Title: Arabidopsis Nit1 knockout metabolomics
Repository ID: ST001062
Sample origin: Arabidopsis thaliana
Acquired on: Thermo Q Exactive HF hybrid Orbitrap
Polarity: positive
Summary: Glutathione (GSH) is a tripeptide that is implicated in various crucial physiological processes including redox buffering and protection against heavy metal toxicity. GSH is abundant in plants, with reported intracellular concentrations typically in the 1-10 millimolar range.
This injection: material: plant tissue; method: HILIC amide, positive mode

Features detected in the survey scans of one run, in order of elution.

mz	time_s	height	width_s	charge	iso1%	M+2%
294.9393	455	1.4e6	2	-	-	-
228.0222	455	1.3e6	2	-	-	-
362.9268	455	1.1e6	2	-	-	-
268.9624	455	1.0e6	2	-	-	-
296.0095	455	9.9e5	2	-	-	-
242.9855	455	2.5e6	3	1	5	-
617.9949	455	2.4e6	2	1	15	16
184.0405	455	2.3e6	3	-	-	-
200.9749	455	1.8e6	3	-	-	-
200.0178	455	1.5e6	4	-	-	-
187.1134	456	6.5e6	3	1	7	-
177.1562	456	3.9e6	2	1	3	-
225.0348	456	1.5e6	6	-	-	-
468.0044	456	5.4e6	6	1	13	-
178.9928	456	5.3e6	6	1	8	-
446.0224	456	2.5e6	6	-	-	-
366.0656	456	2.5e6	6	1	16	-
218.0282	456	2.4e6	5	-	-	-
382.0759	456	1.5e6	6	-	-	-
274.0900	456	1.5e6	3	-	-	-
369.1138	456	1.0e6	4	-	-	-
138.0527	457	6.6e6	4	1	6	-
168.0455	457	3.8e6	7	-	-	-
319.1003	457	2.5e6	8	-	-	-
154.1679	457	2.1e6	4	-	-	-
182.0787	457	1.5e6	5	-	-	-
195.0243	457	1.4e6	4	-	-	-
88.0758	457	4.7e6	3	-	-	-
236.0718	457	3.4e6	6	-	-	-
180.0314	457	9.4e5	7	-	-	-
87.0442	458	7.8e6	3	1	3	-
86.0602	458	7.3e6	3	1	3	-
213.0372	458	5.4e6	3	1	10	-
276.0032	458	4.3e6	5	-	-	-
229.0855	458	4.0e6	5	-	-	-
72.0809	458	3.9e6	4	-	-	-
342.1763	458	3.3e6	6	1	19	-
114.0374	458	3.1e6	6	-	-	-
240.0844	458	2.6e6	3	-	-	-
211.0692	458	2.4e6	3	-	-	-
130.0323	458	2.0e6	6	-	-	-
441.0680	458	1.9e6	6	-	-	-
128.0529	458	1.5e6	5	-	-	-
575.1017	458	1.5e6	3	1	14	-
286.1400	458	1.5e6	5	-	-	-
250.0149	458	1.3e6	4	-	-	-
148.0427	458	1.3e6	7	-	-	-
325.0776	458	1.1e6	3	-	-	-
211.0637	458	1.1e6	8	-	-	-
327.1223	458	7.8e6	3	1	19	-
344.0837	458	6.4e6	5	1	12	8
215.1393	458	6.0e6	4	1	12	-
308.1220	458	5.1e6	3	1	10	-
243.0478	458	4.6e6	3	1	13	19
182.0305	458	4.5e6	6	1	4	6
118.0321	458	3.5e6	5	-	-	-
130.0864	458	2.9e6	4	-	-	-
375.1531	458	2.4e6	3	1	10	-
240.0505	458	2.4e6	6	1	10	-
257.0633	458	2.3e6	3	-	-	-
553.1196	458	2.1e6	3	1	18	-
315.1222	458	1.8e6	3	-	-	-
233.0456	458	1.7e6	3	-	-	-
424.0403	458	1.7e6	5	-	-	-
210.0375	458	1.3e6	3	-	-	-
170.0483	458	1.0e6	5	-	-	-
136.0792	458	1.0e6	6	-	-	-
275.0674	458	9.7e5	4	-	-	-
230.1583	458	9.7e5	3	-	-	-
469.9997	458	9.3e5	5	-	-	-
190.0711	459	1.2e6	5	-	-	-
693.0712	459	1.1e6	4	-	-	-
158.0925	459	5.0e6	4	-	-	-
532.1677	459	2.3e6	3	1	22	-
87.0264	459	1.8e6	6	-	-	-
469.1248	459	1.3e6	2	-	-	-
275.0199	459	1.1e6	3	-	-	-
199.0215	459	9.1e5	3	-	-	-
86.0601	459	6.4e6	4	-	-	-
198.0974	459	5.2e6	5	1	4	-
218.1026	459	1.5e6	6	-	-	-
414.1046	459	1.4e6	3	-	-	-
299.1339	459	9.9e5	5	-	-	-
145.0497	459	8.9e5	6	-	-	-
229.0321	460	3.2e6	3	-	-	-
180.0868	460	2.1e6	6	-	-	-
383.1165	460	1.4e6	2	-	-	-
101.0598	460	1.4e6	5	-	-	-
316.1606	460	3.5e6	5	-	-	-
80.2772	460	1.9e6	3	-	-	-
244.0794	460	1.7e6	3	-	-	-
164.0199	460	1.1e6	6	-	-	-
80.2786	460	1.1e6	3	-	-	-
512.2070	460	9.7e5	2	-	-	-
444.1148	460	9.2e5	3	-	-	-
219.0264	460	9.1e5	2	-	-	-
154.1557	461	2.2e6	2	-	-	-
263.0741	461	4.3e6	4	1	12	-
124.0392	461	2.3e6	2	-	-	-
278.0639	461	1.8e6	2	-	-	-
66.1157	461	1.8e6	2	-	-	-
113.0000	461	1.3e6	3	-	-	-
177.1235	461	1.1e6	2	-	-	-
68.1298	461	1.1e6	2	-	-	-
160.0969	461	6.5e6	5	1	9	-
491.1642	461	5.7e6	2	1	19	-
74.0965	461	5.4e6	5	-	-	-
131.1293	461	3.0e6	6	-	-	-
187.0368	461	2.4e6	3	-	-	-
163.0901	461	1.3e6	50	-	-	-
225.0848	461	1.3e6	2	-	-	-
209.0189	461	1.0e6	2	-	-	-
307.0220	461	9.8e5	2	-	-	-
69.2708	461	9.8e5	3	-	-	-
344.1921	461	9.1e5	3	-	-	-
124.0395	462	7.8e6	2	1	8	-
315.0989	462	1.7e6	2	-	-	-
531.1902	462	1.6e6	2	1	25	-
161.0381	462	1.1e6	2	-	-	-
176.0920	462	9.2e5	5	-	-	-
300.1657	462	6.1e6	2	1	12	-
385.1170	462	5.2e6	2	1	14	-
272.1343	462	4.4e6	2	1	10	-
423.0727	462	3.5e6	2	1	15	-
255.1077	462	2.6e6	2	1	17	-
143.0817	462	2.4e6	2	-	-	-
118.0652	462	1.9e6	10	-	-	-
285.0399	462	1.9e6	2	-	-	-
430.1746	462	1.7e6	2	-	-	-
159.0766	462	1.7e6	4	-	-	-
507.1379	462	1.0e6	2	-	-	-
255.1454	462	1.0e6	2	-	-	-
158.0814	462	8.9e5	3	-	-	-
100.0758	463	7.9e6	2	-	-	-
175.1079	463	6.6e6	2	1	7	-
135.0475	463	3.8e6	1	1	18	15
261.1160	463	3.2e6	2	-	-	-
217.0895	463	3.0e6	2	-	-	-
305.1422	463	1.7e6	2	-	-	-
210.0975	463	1.6e6	3	-	-	-
193.0710	463	1.1e6	3	-	-	-
190.1076	463	1.0e6	8	-	-	-
391.1219	463	9.9e5	2	-	-	-
279.0480	463	9.6e5	3	-	-	-
384.1155	463	6.8e6	2	-	-	-
333.1160	463	5.6e6	4	1	14	-
294.1550	463	5.6e6	3	1	11	-
349.0901	463	2.3e6	4	1	13	-
228.1710	463	1.7e6	2	1	11	-
349.1105	463	1.4e6	2	-	-	-
139.0979	463	1.2e6	4	-	-	-
128.0707	463	1.2e6	17	-	-	-
219.1342	463	1.1e6	4	-	-	-
101.0421	463	9.6e5	33	-	-	-
268.1216	463	9.6e5	3	-	-	-
388.1818	463	9.2e5	3	1	30	-
325.1398	463	4.6e6	3	1	17	-
213.1237	463	4.3e6	7	1	11	-
146.0811	463	2.9e6	4	-	-	-
194.1026	463	2.8e6	6	1	10	-
328.1606	463	2.1e6	4	1	15	-
154.0976	463	1.3e6	3	-	-	-
240.2074	463	8.9e5	3	-	-	-
206.1026	464	2.2e6	4	1	12	-
341.0848	464	1.5e6	3	1	14	-
139.0980	464	1.0e6	11	-	-	-
100.0758	465	7.5e6	2	-	-	-
135.0846	465	2.1e6	4	1	10	-
115.0868	465	1.0e6	3	-	-	-
141.0659	465	9.8e5	3	-	-	-
505.2273	465	9.0e5	2	-	-	-
98.0602	465	5.7e6	3	1	4	-
118.0652	465	1.9e6	3	-	-	-
227.0641	465	1.1e6	2	-	-	-
203.0528	465	1.0e6	3	-	-	-
205.0822	465	9.2e5	2	-	-	-
205.1186	466	5.4e6	3	1	7	-
190.1440	466	2.6e6	9	1	10	-
363.1667	466	2.5e6	2	1	21	-
352.1476	466	3.0e6	2	1	12	-
365.0866	466	1.3e6	5	1	16	-
252.1080	466	1.3e6	5	1	11	-
266.0518	466	1.3e6	3	-	-	-
164.0919	466	1.1e6	5	-	-	-
240.1709	467	6.3e6	3	1	11	-
224.0767	467	4.2e6	3	1	9	-
234.0434	467	1.6e6	2	-	-	-
197.0481	467	1.3e6	8	-	-	-
185.1650	467	1.1e6	5	-	-	-
132.0656	467	5.0e6	2	-	-	-
180.0691	467	4.8e6	3	1	5	5
162.1126	467	4.7e6	2	1	9	-
400.1468	467	1.9e6	3	1	15	-
554.1277	467	9.2e5	2	-	-	-
114.0551	467	1.9e6	3	-	-	-
198.0376	467	1.8e6	2	-	-	-
214.0117	467	1.2e6	2	-	-	-
81.0448	467	1.1e6	3	-	-	-
275.1241	467	9.6e5	3	-	-	-
231.1706	468	3.8e6	2	1	14	-
